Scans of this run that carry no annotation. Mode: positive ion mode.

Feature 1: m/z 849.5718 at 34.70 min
558.2520 999
576.2683 778
776.4387 699
614.3337 657
832.5677 625
632.2682 569
396.1916 491
470.2207 341
688.3188 303
219.1328 281

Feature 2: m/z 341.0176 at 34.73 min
325.0789 999
323.2669 912
305.2835 584
325.9724 340
322.2756 188
281.2481 123
324.2662 79
267.2209 76
295.0568 59
284.2792 58

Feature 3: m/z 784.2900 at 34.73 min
184.0730 999
100.1120 651
207.9978 151
155.0100 90
185.0765 75
577.5186 41

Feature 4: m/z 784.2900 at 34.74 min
599.5602 999
184.0820 695
766.6650 334
421.3649 297
725.5555 279
643.6022 243
697.6503 197
473.3399 190
724.7318 170
429.1156 154

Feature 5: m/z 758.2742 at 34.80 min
183.9887 999
503.1069 749
280.9954 628
429.0768 391
698.3965 319
617.6359 193
740.6815 159
355.0531 103
340.9770 101
699.6270 85

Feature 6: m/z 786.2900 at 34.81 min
601.5354 999
183.9652 371
768.5977 266
645.3361 138
767.5956 76
505.2935 59
742.3636 58
726.5922 53
725.5735 53
687.6410 51

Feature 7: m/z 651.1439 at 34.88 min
341.3436 999
595.1658 804
605.6346 714
633.5557 599
632.6984 463
521.4368 355
355.1013 321
615.1288 317
588.5389 312
587.5405 303

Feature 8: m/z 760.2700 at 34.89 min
183.9606 999
575.4960 244
505.1215 185
280.9586 119
742.2349 107
431.0519 87
283.0212 85
504.0969 78
184.7811 63
503.3449 63

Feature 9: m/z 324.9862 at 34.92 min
307.1865 999
306.2281 222
265.1810 188
289.2678 186
279.1216 152
280.1398 116
267.1908 108
185.1024 101
308.0417 97
283.1596 86

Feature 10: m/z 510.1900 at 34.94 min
461.1076 999
237.0165 134
239.0072 130
238.0079 59
460.3202 55

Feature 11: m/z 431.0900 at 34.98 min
98.9843 999
361.0261 982
149.0449 775
343.0158 575
151.0416 304
326.9841 276
359.0290 182
167.0555 181
360.0301 138
150.0435 125

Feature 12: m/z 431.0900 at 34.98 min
343.0128 999
341.0381 174
320.9227 145
342.0403 132
318.9231 81
343.8855 47

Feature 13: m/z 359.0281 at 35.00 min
341.1169 999
271.0472 729
314.1981 607
268.9626 528
342.2643 369
343.0854 334
317.0768 321
269.9046 291
315.2671 289
313.2173 195

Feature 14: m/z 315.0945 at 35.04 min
297.0803 999
269.2395 339
241.1821 306
259.1636 112
180.2322 111
239.0233 108
274.0629 102
257.1720 95
287.2209 93
254.1499 84

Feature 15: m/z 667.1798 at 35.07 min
623.3163 999
511.1911 290
510.1897 170
567.2528 109
622.3195 80
279.1128 48

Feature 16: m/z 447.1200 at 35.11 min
361.0261 999
343.0150 700
149.0447 512
151.0416 225
149.0235 141
326.9849 124
341.0135 118
167.0546 106
360.0303 102
225.0417 98

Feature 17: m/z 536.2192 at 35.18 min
299.0619 999
281.0512 809
149.0448 605
415.0365 469
344.9762 243
359.0288 163
223.0633 136
221.0842 135
167.0553 106
341.0168 87

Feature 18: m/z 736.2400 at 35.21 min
183.9812 999
449.1308 323
673.0352 312
184.9822 259
433.0248 239
432.0518 202
448.1698 163
375.0280 159
451.1390 157
450.1724 148

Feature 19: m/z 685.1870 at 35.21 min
359.0283 999
360.0286 985
341.0173 678
342.0183 641
356.0703 629
355.0696 596
149.0448 529
221.0838 434
225.0429 404
430.0886 400

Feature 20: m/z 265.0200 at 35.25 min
247.2363 999
207.1198 140
123.1157 138
223.0796 123
248.1567 123
237.0215 104
219.2397 104
191.1194 100
205.0890 98
149.1151 97

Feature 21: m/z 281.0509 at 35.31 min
263.1594 999
245.1264 222
222.9960 105
123.0923 102
235.1890 101
221.1215 95
253.1126 91
104.9936 90
151.1882 83
205.1298 72

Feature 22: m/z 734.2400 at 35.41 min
184.0408 999
671.0763 227
431.2131 190
447.0786 182
449.1126 179
373.1480 130
432.1525 107
448.1582 102
433.1657 100
357.0782 80

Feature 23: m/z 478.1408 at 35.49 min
100.1121 999
97.0654 629
292.6924 542
123.0805 540
463.2138 524
409.9028 524
353.3662 519
288.1682 512
115.0769 509
283.0569 484

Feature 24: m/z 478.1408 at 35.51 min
433.2334 999
461.1806 663
460.4727 570
429.0995 167
415.2847 132
459.4039 104
420.2715 74
127.1474 58
418.1098 55
381.1702 52

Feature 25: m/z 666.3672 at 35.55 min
621.3098 999
509.1847 414
565.2476 109
335.1769 102
279.1144 92
453.1226 87
271.2055 72
433.1539 60

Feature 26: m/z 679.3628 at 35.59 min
661.6044 999
662.4274 704
619.3227 640
660.7017 430
602.5765 296
634.5044 293
601.8409 285
620.7482 209
494.4058 196
605.5266 195

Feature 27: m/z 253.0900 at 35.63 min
235.1609 999
211.0032 758
195.0156 592
193.0762 215
217.1328 175
197.1590 132
169.1071 101
207.1929 82
235.9227 82
175.1441 64

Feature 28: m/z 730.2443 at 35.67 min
445.0798 999
429.0641 900
371.0549 633
667.2086 428
355.0551 362
297.0434 153
223.0109 153
281.0262 128
519.1898 93
207.0787 74

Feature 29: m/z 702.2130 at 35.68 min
667.2732 999
445.0984 868
371.1522 635
429.0679 550
666.6290 324
355.0825 287
685.5439 281
684.5747 231
223.0381 190
281.0690 149

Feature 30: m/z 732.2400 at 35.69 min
184.0656 999
447.0930 705
431.0864 690
669.1135 483
429.1686 390
373.1359 363
445.2410 274
430.1690 267
371.1677 230
446.1415 229

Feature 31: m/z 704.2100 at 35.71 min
669.2114 999
184.1569 750
447.1906 604
685.6613 447
668.2103 418
373.1681 388
446.1092 253
445.1517 245
431.1947 238
356.0976 236

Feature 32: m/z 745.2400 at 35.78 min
727.7551 999
686.6045 453
183.9911 422
726.6547 400
685.5828 363
687.5625 213
710.4412 204
647.6216 175
700.6017 162
580.1737 152

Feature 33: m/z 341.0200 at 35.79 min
341.0178 999
324.9865 215
285.0093 12

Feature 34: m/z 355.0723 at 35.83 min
103.0301 999
266.9389 803
175.0462 670
337.2374 406
176.0528 214
338.2410 173
104.0331 145
255.1913 84
336.2633 79
295.1823 50

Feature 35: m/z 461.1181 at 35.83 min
255.1193 999
341.3053 956
389.2481 786
123.0808 553
99.8564 436
102.0947 421
352.3101 377
446.7337 376
192.8155 371
338.2471 357

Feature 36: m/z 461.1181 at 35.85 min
443.3560 999
442.5114 331
429.0488 226
416.3866 186
141.1260 181
303.2703 167
403.0714 165
289.1712 146
255.1461 136
398.4007 124

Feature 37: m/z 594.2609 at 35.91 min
489.0255 999
447.0138 350
429.0960 187
398.9684 53
576.5956 51
357.0027 43

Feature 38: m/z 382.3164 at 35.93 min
103.0962 999
175.0491 480
364.3216 309
337.2712 176
365.3561 55
336.6548 43

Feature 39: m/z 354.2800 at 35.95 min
103.0609 999
175.0744 761
337.2224 356
266.9884 189
336.2048 86

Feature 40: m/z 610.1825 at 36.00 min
355.0697 999
285.0096 372
221.0841 322
299.0617 213
149.0448 194
281.0512 154
239.0947 138
400.9843 120
415.0367 95
418.9950 73

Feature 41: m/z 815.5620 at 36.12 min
631.6040 999
798.6134 250
184.0821 139
799.6302 52
630.6696 47

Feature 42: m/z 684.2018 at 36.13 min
359.0280 999
341.0175 737
149.0447 532
225.0426 484
285.0092 443
221.0840 377
355.0691 280
299.0609 213
281.0510 199
400.9843 185

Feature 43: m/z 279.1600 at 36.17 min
205.0092 999
149.0145 364
261.2320 303
167.0288 120
243.2569 66
221.2192 40

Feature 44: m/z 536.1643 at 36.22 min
299.0618 999
281.0513 803
149.0449 603
415.0367 399
344.9764 258
359.0284 163
221.0842 127
167.0554 122
223.0634 101
341.0180 85

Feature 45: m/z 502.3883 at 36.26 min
426.2596 999
370.2642 370
485.4255 291
313.1591 233
281.0987 158
369.2199 154
484.4102 144
439.3051 139
457.1985 109
415.0975 63

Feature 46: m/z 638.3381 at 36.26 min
582.2446 999
526.1824 815
337.0239 464
393.0865 437
394.0890 324
525.1779 263
338.0259 251
470.1188 224
147.1167 101
283.2652 91

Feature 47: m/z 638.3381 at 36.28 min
582.2957 999
621.3679 198
581.3714 171
593.4276 120
620.5022 86
575.5212 71
583.2455 65
431.0586 49
526.2142 46
453.3713 41

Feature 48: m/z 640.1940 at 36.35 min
280.9778 999
371.0141 644
296.9759 583
595.3214 535
535.0950 483
355.0526 458
594.5182 366
298.9467 335
583.3556 321
622.4694 274

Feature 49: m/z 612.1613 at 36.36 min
357.0676 999
355.0698 594
356.0703 353
285.0098 296
221.0837 283
149.0449 241
299.0619 195
287.0066 185
281.0511 148
402.9834 133

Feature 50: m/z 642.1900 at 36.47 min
597.3182 999
280.9944 930
283.0103 879
373.0318 828
299.0292 746
624.5326 695
357.0997 681
297.1173 580
596.5861 568
370.9949 524

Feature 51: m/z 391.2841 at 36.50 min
279.1552 999
148.9504 943
113.1049 345
166.9760 190
261.1193 188
373.3992 61

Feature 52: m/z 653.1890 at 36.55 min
447.1053 999
635.4362 491
597.3011 398
636.4864 285
637.2081 267
589.7584 234
391.2178 213
593.2858 181
595.1813 160
467.4926 151

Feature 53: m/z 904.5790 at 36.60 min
599.5283 999
816.5815 870
886.7136 704
817.5789 643
645.5740 590
887.7013 373
605.6163 345
872.6531 283
873.7069 209
283.0138 192

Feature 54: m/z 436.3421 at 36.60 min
100.1121 999
98.9843 620
149.0234 329
324.2323 246
264.2701 87
166.9999 66
231.9209 46
164.8264 46
93.0536 45
113.0588 44

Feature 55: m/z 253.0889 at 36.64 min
235.0881 999
210.9686 879
194.9795 808
59.0809 513
193.0986 185
217.1831 159
207.1949 149
169.0410 103
151.1465 101
235.9876 93

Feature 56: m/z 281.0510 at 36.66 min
263.2236 999
245.3015 225
221.1117 185
223.1974 118
235.1367 102
104.9995 86
207.0923 76
264.1824 71
253.2086 70
151.1174 67

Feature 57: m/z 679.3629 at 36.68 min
661.4968 999
662.5565 470
575.3035 319
621.4095 291
660.7236 278
643.3852 274
619.3033 265
616.5884 214
605.4329 214
633.6725 198

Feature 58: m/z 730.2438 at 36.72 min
184.0730 999
589.4832 208
277.2163 142
355.0693 97
146.9813 83
154.1300 45
95.0848 44
403.7334 44
493.2605 43
284.9306 41

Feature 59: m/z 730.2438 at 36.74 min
445.1033 999
429.1016 630
371.1043 543
355.1345 536
589.5857 469
667.1582 377
281.0739 160
297.0388 155
519.1792 153
223.0109 115

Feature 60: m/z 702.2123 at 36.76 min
684.3922 999
445.0474 594
685.5033 542
667.2597 464
604.6119 305
429.0988 260
364.3012 221
657.5298 214
297.2039 178
390.3846 177

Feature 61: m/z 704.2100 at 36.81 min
184.0191 999
686.6940 378
685.7523 352
447.1841 230
687.6211 229
519.3796 227
695.6937 200
644.5159 171
563.6075 122
648.4021 122

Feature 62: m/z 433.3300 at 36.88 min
98.9842 999
210.9500 306
149.0231 289
208.9529 250
320.9200 56
244.9974 41
377.0880 40

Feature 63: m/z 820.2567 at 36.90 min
184.0730 999
637.4787 241
355.0700 214
222.0137 98
483.2513 91
237.0772 86
120.9658 82
359.0267 80
679.4958 69
434.2310 61

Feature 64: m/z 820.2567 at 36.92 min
355.0213 999
371.0205 819
237.0090 360
503.0547 333
429.1070 312
445.0659 274
802.5446 151
267.0087 140
280.9768 139
635.6989 138

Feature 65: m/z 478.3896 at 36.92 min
149.0233 999
100.1114 982
109.1013 577
115.0757 525
99.0444 466
337.9336 430
90.9286 385

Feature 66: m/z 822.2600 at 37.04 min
355.0219 999
357.0534 865
804.6609 684
373.0094 620
371.0248 610
237.0445 583
356.0899 534
637.5389 450
505.0582 382
759.1810 347

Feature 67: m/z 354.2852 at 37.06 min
103.0732 999
175.0834 756
337.2034 356
266.9602 172
336.3223 102
309.2773 41

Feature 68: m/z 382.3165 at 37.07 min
103.0754 999
382.3198 136
116.1066 113

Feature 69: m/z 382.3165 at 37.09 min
103.0402 999
175.1280 458
364.2569 337
337.1356 243
346.2498 49
319.1108 46
365.2883 45
323.2625 44

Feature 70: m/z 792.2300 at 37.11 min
607.6412 999
619.5129 432
606.6136 270
620.5801 240
605.6616 188
774.6351 167
651.6412 103
729.1638 80
597.6698 77
773.7451 75

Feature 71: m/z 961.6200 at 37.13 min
943.7205 999
901.7196 597
903.5497 518
601.6199 439
859.4556 403
786.5269 374
568.3536 355
768.5477 353
945.0234 324
860.5582 319

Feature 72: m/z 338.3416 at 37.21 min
321.3429 999
303.3485 484
293.1479 451
320.2763 336
254.1494 121
240.2404 91
279.1695 81
296.1713 80
302.1888 64
282.3382 63

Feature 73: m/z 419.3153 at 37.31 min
275.0602 999
127.0712 501
148.9452 201
293.0810 183
289.0575 158
85.1145 146
261.0582 139
71.0762 69
401.2495 63
141.1479 59

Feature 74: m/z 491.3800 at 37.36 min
473.3849 999
403.0924 318
446.3534 311
404.0003 126
417.0183 105
341.1883 103
455.4782 100
445.2386 90
270.2257 76
433.3007 76

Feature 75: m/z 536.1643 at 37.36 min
299.0616 999
281.0510 814
149.0448 574
415.0364 452
344.9758 260
359.0282 144
221.0840 129
167.0553 110
223.0633 109
341.0177 97

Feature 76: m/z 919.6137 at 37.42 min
919.6162 999
832.5713 892
859.5677 499
734.8051 361
770.6055 336
627.4410 293
321.8154 271
834.8398 252
901.3794 248
592.2118 206

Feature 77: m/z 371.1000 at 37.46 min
195.0358 999
355.0696 260
285.0096 245
116.9680 148
329.0073 103
310.9965 97
268.9495 81
266.9987 41

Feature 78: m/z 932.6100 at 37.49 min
914.5603 999
870.6133 479
874.6064 473
896.6282 468
627.3557 352
871.7124 237
354.1667 231
845.7513 225
844.6807 202
869.5271 195

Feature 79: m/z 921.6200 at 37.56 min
903.7047 999
861.7220 518
865.7380 396
863.3740 306
845.8831 266
904.7462 241
833.7535 237
812.5774 231
621.3668 215
661.7576 204

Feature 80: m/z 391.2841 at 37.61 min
279.0762 999
148.9642 971
113.0456 373
261.0201 226
166.9389 206
71.0763 127
373.3119 80

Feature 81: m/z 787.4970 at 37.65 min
184.0342 999
769.5959 924
602.5171 747
524.2783 529
742.4849 226
219.1494 215
689.5940 182
768.7535 161
727.7242 149
663.4904 145

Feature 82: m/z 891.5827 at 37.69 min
647.5188 999
873.6075 294
706.6309 242
874.6975 131
652.6430 93
804.5801 90
846.6145 76
581.1970 74
705.6816 55
511.4781 54

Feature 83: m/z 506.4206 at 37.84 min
461.3489 999
488.3625 341
443.3920 155
155.0960 121
446.3812 109
489.2826 101
460.5244 70
419.2836 64
283.0771 64
449.2611 64

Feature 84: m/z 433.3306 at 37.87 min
275.0843 999
141.0308 954
127.0343 939
289.0359 897
293.0911 677
85.1150 494
307.1259 408
99.0694 200
149.0101 101
320.9478 91

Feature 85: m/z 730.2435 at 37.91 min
445.1780 999
429.0392 855
667.1744 851
370.9760 654
355.0004 376
589.5319 356
184.0075 296
297.0440 209
712.6879 207
653.1056 199

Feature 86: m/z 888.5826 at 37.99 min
703.6765 999
801.6349 648
456.2851 616
455.2778 595
870.5447 534
800.5491 298
828.7672 211
814.3870 156
742.6077 145
770.4067 133

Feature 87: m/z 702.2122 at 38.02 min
685.6372 999
364.2403 588
684.8334 579
683.9655 466
644.4559 315
642.6694 293
445.1355 260
628.4103 251
371.2482 240
667.3102 237

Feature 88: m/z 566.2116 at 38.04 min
521.4828 999
548.5081 560
372.2081 411
485.4626 406
510.2356 392
429.1352 334
503.4898 329
549.4705 316
547.6825 243
371.1650 237

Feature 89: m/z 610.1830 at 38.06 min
285.0095 999
355.0694 890
221.0841 528
149.0447 458
299.0615 457
281.0511 370
400.9840 269
239.0946 268
266.9991 171
418.9943 156

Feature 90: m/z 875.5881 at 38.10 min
690.6993 999
857.6097 443
830.6187 278
770.6857 261
789.7264 236
790.6439 217
858.4779 216
788.7106 200
602.6262 155
623.5664 149

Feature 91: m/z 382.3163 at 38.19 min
103.0754 999
382.3203 135
100.1124 47
101.9416 43
121.0878 41

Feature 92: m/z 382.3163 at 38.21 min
103.0464 999
175.1233 519
364.3392 284
337.3526 263
365.2423 95

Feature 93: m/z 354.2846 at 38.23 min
103.0662 999
175.0652 695
337.1902 336
336.3687 99
266.9348 66
309.1230 44

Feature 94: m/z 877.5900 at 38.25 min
791.5289 999
790.5721 769
577.7837 667
859.6322 637
578.7227 482
792.5975 480
604.5470 463
832.6543 430
789.6180 357
817.7125 302

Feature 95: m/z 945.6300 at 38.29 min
770.5677 999
592.2715 780
552.3225 650
900.6176 650
219.0921 497
362.2507 431
498.2847 431
927.6216 270
714.6237 249
647.4766 232

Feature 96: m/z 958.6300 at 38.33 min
922.4993 999
940.5253 792
896.4921 785
800.5677 740
623.5226 718
941.4906 611
770.6436 419
926.6445 379
837.6082 370
771.6017 352

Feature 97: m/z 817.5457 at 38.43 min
184.0730 999
505.2305 234
433.2344 142
185.0760 108
219.1744 102
632.5714 96
487.2202 93
313.2722 84
163.1104 67
600.5089 62

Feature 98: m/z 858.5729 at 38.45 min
207.9979 999
771.4885 526
673.5162 407
184.0726 211
120.9662 180
651.5338 154
487.2175 49

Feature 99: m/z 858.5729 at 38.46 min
673.5543 999
771.5310 593
840.6422 159
651.6430 144

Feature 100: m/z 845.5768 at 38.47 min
219.1739 999
184.0729 283
217.1579 156
346.1758 111
507.2369 76
506.2346 66
260.1637 63
163.1117 56
662.4781 44
222.0137 41

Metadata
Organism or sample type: Mus musculus
MS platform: LTQ Orbitrap Velos
Method: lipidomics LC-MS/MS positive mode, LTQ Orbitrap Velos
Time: 2 days
Material: lung
Project: Mouse lung lipidome response to a wild type infectious clone of H7N9 Influenza virus and mutants
MassIVE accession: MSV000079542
